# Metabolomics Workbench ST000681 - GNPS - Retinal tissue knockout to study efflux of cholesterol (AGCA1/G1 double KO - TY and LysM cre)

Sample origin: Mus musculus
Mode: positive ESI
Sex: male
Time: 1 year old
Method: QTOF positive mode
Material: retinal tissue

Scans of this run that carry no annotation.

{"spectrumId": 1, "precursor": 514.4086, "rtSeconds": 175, "MZ": [171.0293,227.0933,244.9994,301.1418,312.2983,335.1214,366.2664,371.2057,377.0919,433.1537,433.3349,479.3857,497.3940,514.4098], "y": [14.75,8.84,10.17,100.00,10.95,18.49,22.34,9.44,10.86,57.96,10.02,13.17,9.46,40.38]}

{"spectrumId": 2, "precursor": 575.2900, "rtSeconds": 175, "MZ": [149.0232,171.0294,205.0876,279.1115,279.1582,280.1652,301.1436,335.1797,366.2605,377.0901,433.1530,497.3864,514.2700,514.4105], "y": [14.90,8.37,9.92,9.97,17.27,15.45,34.42,17.43,9.32,13.31,100.00,13.60,8.96,30.47]}

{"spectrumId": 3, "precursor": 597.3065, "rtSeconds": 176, "MZ": [59.0636,149.0226,205.0855,279.1609,280.1645,301.1429,321.0305,335.1779,377.0927,433.1570,455.1420,514.4169,575.3054,597.3097], "y": [19.29,3.83,3.05,4.79,5.79,5.26,3.58,4.18,6.07,33.37,6.75,4.96,8.30,100.00]}

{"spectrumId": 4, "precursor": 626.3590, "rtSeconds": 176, "MZ": [88.1128,433.1550,455.1365,597.3062,626.3562], "y": [16.04,12.88,9.23,100.00,70.70]}

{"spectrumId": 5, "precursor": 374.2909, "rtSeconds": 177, "MZ": [135.1159,149.0220,149.1298,191.0661,205.0863,265.2505,313.1573,313.3576,317.1024,317.1199,317.1760,357.2765,357.3084,374.2924], "y": [8.67,100.00,8.50,8.25,28.17,22.68,18.48,9.69,20.00,24.55,19.48,24.44,16.92,37.67]}

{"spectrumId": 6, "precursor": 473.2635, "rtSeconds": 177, "MZ": [59.0632,88.1133,149.0225,205.0862,247.0516,301.1393,313.1476,313.2611,317.1118,357.2945,374.2979,413.2709,413.3259,473.2651], "y": [36.60,10.00,10.72,9.89,13.85,10.13,10.00,8.37,9.68,19.27,12.06,100.00,24.48,41.94]}

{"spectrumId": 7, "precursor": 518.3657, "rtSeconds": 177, "MZ": [159.0636,317.1216,374.2199,374.2980,381.2960,413.1826,413.2660,413.3248,441.3292,473.2650,473.3207,473.3817,483.3629,518.3734], "y": [100.00,15.39,12.95,15.30,60.74,21.46,89.79,42.38,21.94,68.41,14.00,19.60,12.29,34.08]}

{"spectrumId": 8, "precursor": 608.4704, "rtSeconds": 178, "MZ": [309.2784,411.1854,531.2732,554.2562,554.4622,561.2502,591.4515,604.3500,608.4689], "y": [51.61,4.45,52.39,100.00,4.93,4.70,11.49,16.97,74.85]}

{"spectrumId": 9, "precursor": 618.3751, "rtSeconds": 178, "MZ": [88.1131,309.2795,397.2043,531.2771,554.2614,554.4720,561.2410,561.4367,591.4459,604.3362,604.3679,608.4677,618.3788], "y": [72.80,100.00,4.19,55.37,93.12,5.87,9.15,6.33,28.61,10.00,8.87,96.19,77.20]}

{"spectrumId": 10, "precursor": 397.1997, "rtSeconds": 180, "MZ": [119.0859,283.2635,284.2954], "y": [23.38,10.85,100.00]}

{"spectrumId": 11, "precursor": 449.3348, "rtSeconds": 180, "MZ": [59.0632,149.0260,195.1251,236.1646,250.1791,265.2524,284.2950,391.2930,391.3444,397.1905,397.2071,406.2888,408.3102,449.3382], "y": [89.21,32.47,31.42,23.21,29.42,17.64,100.00,17.81,27.78,11.84,24.23,12.23,23.13,24.79]}

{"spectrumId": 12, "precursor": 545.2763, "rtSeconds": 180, "MZ": [165.0320,183.0401,229.0031,250.1808,284.2959,379.1091,408.3067,435.1707,449.3320,545.2804], "y": [6.29,25.07,36.57,5.35,24.24,8.66,6.37,100.00,8.42,39.01]}

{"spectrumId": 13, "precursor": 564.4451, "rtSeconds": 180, "MZ": [309.2797,419.1840,435.1719,545.2764,553.2557,564.4468], "y": [13.57,4.35,11.41,5.23,100.00,8.86]}

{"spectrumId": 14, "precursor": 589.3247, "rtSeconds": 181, "MZ": [59.0634,309.2774,419.1782,435.1673,553.2539,564.4477,569.2286,569.4057,589.3257], "y": [60.84,13.88,2.58,6.48,61.77,9.41,35.74,11.62,100.00]}

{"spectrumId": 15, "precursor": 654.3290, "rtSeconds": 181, "MZ": [435.1765,525.1807,553.2560,569.2261,569.2483,573.3177,581.2361,589.3265,590.3304,632.3752,637.3045,654.3271], "y": [4.66,6.53,20.85,7.89,4.11,6.59,37.55,53.12,35.60,47.29,100.00,30.49]}

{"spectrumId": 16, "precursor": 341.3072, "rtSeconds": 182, "MZ": [59.0631,157.1228,177.1634,247.2359,247.2540,250.9984,265.2550,283.2617,300.2853,310.2244,327.0780,327.2495,327.2911,341.3083], "y": [71.00,8.01,8.08,6.95,6.95,8.44,48.17,100.00,12.43,13.12,47.92,6.99,15.48,24.84]}

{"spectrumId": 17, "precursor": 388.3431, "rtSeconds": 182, "MZ": [129.0527,233.0373,247.2422,251.0500,265.2545,283.2605,283.2745,300.2998,327.0757,341.0880,341.1126,341.2635,341.3149,371.3127], "y": [30.42,25.15,45.83,17.10,56.59,100.00,32.52,22.64,65.62,59.08,20.98,27.29,48.29,40.99]}

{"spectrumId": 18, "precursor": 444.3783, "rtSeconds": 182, "MZ": [59.0633,265.2553,283.2647,310.2317,327.0761,327.2494,341.0956,341.3019,371.3171,388.2821,388.3919,395.3209,427.3730,444.3790], "y": [100.00,19.40,33.15,7.03,13.23,6.53,17.31,9.71,19.23,8.67,12.48,8.31,8.38,70.36]}

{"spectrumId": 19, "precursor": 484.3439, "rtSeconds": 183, "MZ": [265.2493,283.2609,327.0767,371.3189,417.3217,444.2472,444.2820,444.3142,444.3810,449.3871,467.3350,478.2531,478.3886,484.3445], "y": [13.06,23.23,13.15,22.46,13.50,14.28,11.85,11.85,100.00,11.56,18.40,14.45,91.85,58.94]}

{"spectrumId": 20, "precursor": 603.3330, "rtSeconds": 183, "MZ": [59.0636,327.0864,327.2221,371.3169,427.3608,443.2497,444.3818,467.3199,478.3847,484.3014,484.3455,484.3685,484.4156,603.3348], "y": [31.91,18.32,15.44,18.37,18.47,16.72,75.78,39.92,87.74,44.58,36.72,26.88,28.20,100.00]}

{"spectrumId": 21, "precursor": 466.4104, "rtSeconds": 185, "MZ": [275.2594,327.2889,345.2962,367.2801,395.2815,395.3494,412.3062,449.3867,466.4088], "y": [19.54,7.76,4.93,100.00,8.16,4.04,11.02,11.84,9.76]}

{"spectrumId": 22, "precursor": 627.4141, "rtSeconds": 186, "MZ": [59.0629,161.1319,219.1746,275.2544,301.1396,367.2788,426.3233,449.3808,466.3403,466.4149,573.3180,573.4095,573.4456,573.4738], "y": [24.73,28.87,83.09,12.46,7.61,100.00,13.77,34.22,7.89,26.89,66.70,25.76,9.87,7.28]}

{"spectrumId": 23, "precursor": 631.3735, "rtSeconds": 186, "MZ": [59.0637,219.1733,301.1441,349.3102,367.2818,449.3785,466.4117,573.3217,573.4257,627.3472,627.4316,627.5172,631.3729], "y": [14.89,45.58,6.76,5.19,24.23,10.49,6.59,24.87,9.17,4.84,100.00,8.62,66.94]}

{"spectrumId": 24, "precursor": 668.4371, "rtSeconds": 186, "MZ": [219.1733,301.1390,327.2229,367.2833,449.3936,573.3129,573.4119,627.4041,627.4320,627.5195,631.3146,631.3698,631.4464,631.4742], "y": [18.12,6.61,6.03,17.46,7.30,13.94,7.71,16.13,57.13,8.29,8.31,100.00,8.54,11.39]}

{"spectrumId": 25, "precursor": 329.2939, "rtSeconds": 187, "MZ": [149.0234,191.0690,205.0839,279.1558,279.1731,294.1706,311.1788,311.2567,311.2998,324.2208,324.2989,329.2945], "y": [100.00,4.20,6.19,5.72,4.23,4.06,7.15,4.68,9.45,5.34,7.30,13.74]}

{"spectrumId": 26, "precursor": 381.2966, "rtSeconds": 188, "MZ": [329.2439,335.1281,341.0906,351.3082,358.3693,381.2991], "y": [6.27,4.31,4.24,100.00,20.42,20.42]}

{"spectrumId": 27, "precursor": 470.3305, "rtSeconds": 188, "MZ": [174.1482,269.2516,327.2892,329.2467,341.0898,341.2950,351.3077,358.3679,381.2974,381.3443,385.3328,402.3567,435.3738,470.3254], "y": [8.61,8.72,8.64,9.41,6.54,5.43,100.00,23.90,37.08,5.25,5.89,55.76,6.66,11.30]}

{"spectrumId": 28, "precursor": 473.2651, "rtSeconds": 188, "MZ": [59.0629,174.1516,269.2465,327.2900,335.1197,351.3086,358.3648,363.2796,381.2965,381.3265,402.3575,470.2598,470.3168,470.3484], "y": [32.74,14.93,14.95,16.56,7.42,100.00,27.95,7.33,50.39,8.50,65.77,51.07,7.55,16.04]}

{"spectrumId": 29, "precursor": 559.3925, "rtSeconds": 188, "MZ": [59.0633,174.1461,329.2442,351.3099,358.3664,381.3027,402.3571,435.2866,470.2603,470.3370,473.2579,473.3381,473.3568,473.3920], "y": [24.71,10.96,19.63,85.01,13.56,45.29,77.88,18.12,51.95,15.32,100.00,21.29,12.22,13.34]}

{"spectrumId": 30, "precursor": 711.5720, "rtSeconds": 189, "MZ": [219.1741,367.2808,597.3994,711.5718], "y": [23.35,100.00,11.95,11.23]}

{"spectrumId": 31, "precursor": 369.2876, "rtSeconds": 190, "MZ": [301.1413,302.1444,302.3040,369.2888], "y": [44.19,14.39,7.12,100.00]}

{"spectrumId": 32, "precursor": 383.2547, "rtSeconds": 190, "MZ": [301.1411,302.1444,323.2256,341.2372,359.2469,369.2885,383.2550], "y": [30.44,8.48,5.93,24.46,7.89,100.00,49.61]}

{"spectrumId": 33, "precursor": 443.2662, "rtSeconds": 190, "MZ": [149.0238,167.0351,279.1576,309.2115,323.2269,327.2190,341.2368,345.2318,359.2455,369.2888,383.2520,383.3224,391.2837,443.2636], "y": [100.00,11.53,8.78,6.29,12.32,29.13,65.82,9.08,16.11,28.76,46.58,12.21,26.78,73.39]}

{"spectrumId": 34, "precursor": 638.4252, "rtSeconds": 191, "MZ": [59.0634,602.3575,618.3303,638.4280], "y": [7.97,64.55,100.00,13.75]}

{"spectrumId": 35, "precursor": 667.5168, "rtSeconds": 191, "MZ": [309.2095,323.2252,327.2209,341.2365,345.2331,359.2460,383.2489,602.3571,607.4962,618.3298,638.3185,638.4318,667.5168], "y": [4.08,2.53,12.81,9.16,4.94,2.12,4.04,24.82,11.35,40.38,2.18,12.24,100.00]}

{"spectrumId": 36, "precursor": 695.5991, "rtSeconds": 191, "MZ": [327.2214,341.2341,345.2305,351.3087,383.2493,580.5369,602.3507,607.4940,618.3266,638.4304,667.5174,695.5983], "y": [19.42,13.95,8.00,58.06,4.28,6.21,13.44,9.21,23.93,6.08,100.00,21.17]}

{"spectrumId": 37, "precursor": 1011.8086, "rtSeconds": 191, "MZ": [667.5159,719.5593,727.5341,1011.8087], "y": [66.11,92.29,9.77,100.00]}

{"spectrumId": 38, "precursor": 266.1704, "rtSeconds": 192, "MZ": [59.0557,115.0781,123.0790,126.1061,127.0755,149.0252,169.0997,182.0527,231.1617,236.1768,249.1710,253.1350,253.2109,266.1742], "y": [5.07,8.48,8.78,5.92,4.46,6.44,6.85,5.33,18.04,6.08,4.16,6.29,4.20,100.00]}

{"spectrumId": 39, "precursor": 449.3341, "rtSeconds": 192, "MZ": [59.0636,301.1409,327.2900,367.2818,413.2665,449.3377], "y": [22.27,5.43,24.57,11.78,100.00,13.57]}

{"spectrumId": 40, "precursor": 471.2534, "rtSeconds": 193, "MZ": [301.1438,327.2912,361.2849,367.2836,413.2665,413.3220,449.2928,449.3389,471.2570], "y": [2.30,11.61,2.55,11.15,52.10,2.89,4.28,11.02,100.00]}

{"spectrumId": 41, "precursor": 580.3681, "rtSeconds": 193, "MZ": [165.0912,191.1068,211.0984,235.0962,253.1070,271.1195,301.1409,302.1487,367.2827,413.2665,449.3462,471.2546,523.4006,540.4264], "y": [8.87,16.46,6.04,5.53,10.68,15.45,9.03,5.73,5.12,28.69,6.00,100.00,26.37,33.15]}

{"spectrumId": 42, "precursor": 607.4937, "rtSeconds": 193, "MZ": [191.1117,271.1182,301.1394,302.1461,329.2405,341.2383,359.2473,413.2663,449.3426,471.2540,523.4030,540.4300,580.3694,607.4941], "y": [8.92,12.79,29.30,12.52,9.76,38.18,11.39,29.20,8.84,100.00,22.47,35.82,11.66,42.41]}

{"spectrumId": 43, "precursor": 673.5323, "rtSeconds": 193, "MZ": [301.1388,329.2428,341.2357,367.2824,389.2665,413.2644,471.2561,523.3990,540.4271,607.3663,607.4969,673.5339], "y": [6.45,100.00,14.58,19.23,5.20,5.00,17.52,5.92,6.65,18.03,11.60,62.79]}

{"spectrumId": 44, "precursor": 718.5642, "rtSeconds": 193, "MZ": [329.2435,341.2356,367.2833,389.2637,471.2548,607.3290,607.4980,673.5308,718.5630], "y": [100.00,4.64,16.70,5.66,8.48,4.30,5.97,54.83,56.59]}

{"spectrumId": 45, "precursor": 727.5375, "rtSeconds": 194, "MZ": [327.2217,329.2451,341.2358,367.2834,383.2502,443.2693,607.4996,667.5172,673.5356,718.5612,727.5320], "y": [8.28,33.30,10.37,6.78,6.81,20.61,21.79,100.00,25.83,62.84,16.82]}

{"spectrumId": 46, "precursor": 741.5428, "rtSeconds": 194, "MZ": [327.2219,329.2446,341.2375,345.2314,383.2476,443.2669,607.4944,667.5182,673.5349,718.5584,727.5473,741.5408], "y": [12.34,10.61,10.63,4.93,6.22,21.52,17.44,100.00,13.88,37.43,6.37,53.12]}

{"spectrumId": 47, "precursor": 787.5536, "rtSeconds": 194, "MZ": [327.2193,329.2413,341.2375,383.2509,443.2660,607.4974,667.5154,673.5300,718.5580,727.5266,741.5387], "y": [7.80,5.17,7.49,4.42,19.31,10.31,95.41,10.72,31.32,10.67,100.00]}

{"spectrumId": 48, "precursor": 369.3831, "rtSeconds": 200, "MZ": [59.0621,139.1191,149.1320,153.1308,177.1690,185.1462,265.2539,283.1819,283.2543,283.2719,300.2887,300.3091,324.3242,369.3844], "y": [14.60,6.68,14.73,9.00,8.61,9.90,21.81,8.84,12.54,24.01,23.32,8.40,49.61,100.00]}

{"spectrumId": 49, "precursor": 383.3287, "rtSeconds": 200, "MZ": [195.1245,247.2435,265.2521,279.1559,283.2713,300.2881,301.1396,324.3255,341.2354,369.2861,369.3885,380.2761,380.3342,383.3288], "y": [5.87,5.89,15.41,6.56,12.87,5.87,56.10,35.52,14.97,14.89,42.58,14.51,6.96,100.00]}

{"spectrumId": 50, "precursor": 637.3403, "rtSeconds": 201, "MZ": [165.0311,297.1268,301.1422,337.0226,353.1866,391.2870,393.0893,525.2126,579.2958,579.4309,579.5320,581.2757,637.3326], "y": [1.93,1.46,19.30,1.09,8.40,2.57,1.41,3.42,3.23,0.86,1.15,13.16,100.00]}

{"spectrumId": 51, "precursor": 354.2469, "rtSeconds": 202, "MZ": [55.0563,59.0512,59.0616,87.0472,103.0736,117.0925,125.0948,175.1346,309.2113,309.2307,319.2740,319.3067,337.2239,354.2517], "y": [8.61,55.52,21.96,43.85,8.83,18.82,12.96,30.69,25.49,68.80,20.72,10.36,100.00,67.43]}

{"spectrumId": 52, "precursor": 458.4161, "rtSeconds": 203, "MZ": [88.1145,129.0564,147.0654,241.1791,259.1888,279.0951,337.2213,354.2411,366.2088,366.2637,371.3166,388.2414,388.3283,388.3538], "y": [12.11,6.01,25.51,19.89,33.59,5.37,8.15,5.36,6.74,19.53,100.00,7.21,8.67,9.16]}

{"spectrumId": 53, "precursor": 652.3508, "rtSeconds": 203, "MZ": [88.1128,251.0433,259.1918,363.1739,366.2611,371.3196,419.2362,457.3458,458.4089,475.3004,492.3240,492.3579,492.4076,652.3531], "y": [33.50,9.19,22.00,34.77,9.47,71.83,19.29,15.09,9.57,45.02,26.22,13.44,37.62,100.00]}

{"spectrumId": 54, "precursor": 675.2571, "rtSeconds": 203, "MZ": [363.1776,366.2522,371.3123,397.2900,419.2312,458.3172,475.3040,492.3332,492.3892,652.3518,652.4075,652.4453,652.5244,675.2660], "y": [12.81,3.21,24.21,3.74,8.26,4.95,11.10,6.88,17.29,79.74,3.81,4.06,5.39,100.00]}

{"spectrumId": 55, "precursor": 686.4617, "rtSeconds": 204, "MZ": [149.0238,167.0340,205.0858,279.1595,371.3184,391.2818,652.3548,675.2637,675.4329,675.4697,686.4524], "y": [58.30,15.06,13.70,42.41,5.74,99.27,38.99,100.00,4.63,4.68,8.83]}

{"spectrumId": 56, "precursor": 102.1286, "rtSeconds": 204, "MZ": [60.0471,60.0837,102.1287], "y": [100.00,31.96,76.90]}

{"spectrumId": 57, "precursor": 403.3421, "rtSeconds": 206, "MZ": [147.0668,259.1920,284.2946,301.1406,337.2038,371.3253,385.3323,403.3367], "y": [4.69,5.87,18.70,100.00,7.01,6.26,50.00,17.91]}

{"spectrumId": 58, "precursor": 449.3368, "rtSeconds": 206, "MZ": [59.0635,301.1428,385.3313,413.2675,449.3369], "y": [53.12,11.70,7.92,100.00,23.88]}

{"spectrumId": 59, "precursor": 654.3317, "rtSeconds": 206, "MZ": [413.2657,449.3377,478.3869,581.2437,637.3128,654.3361], "y": [37.87,14.77,17.49,9.75,100.00,26.64]}

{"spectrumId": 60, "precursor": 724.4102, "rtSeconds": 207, "MZ": [413.2657,449.3396,478.3886,581.2492,637.3113,654.3338], "y": [15.92,6.68,7.42,11.39,100.00,19.75]}
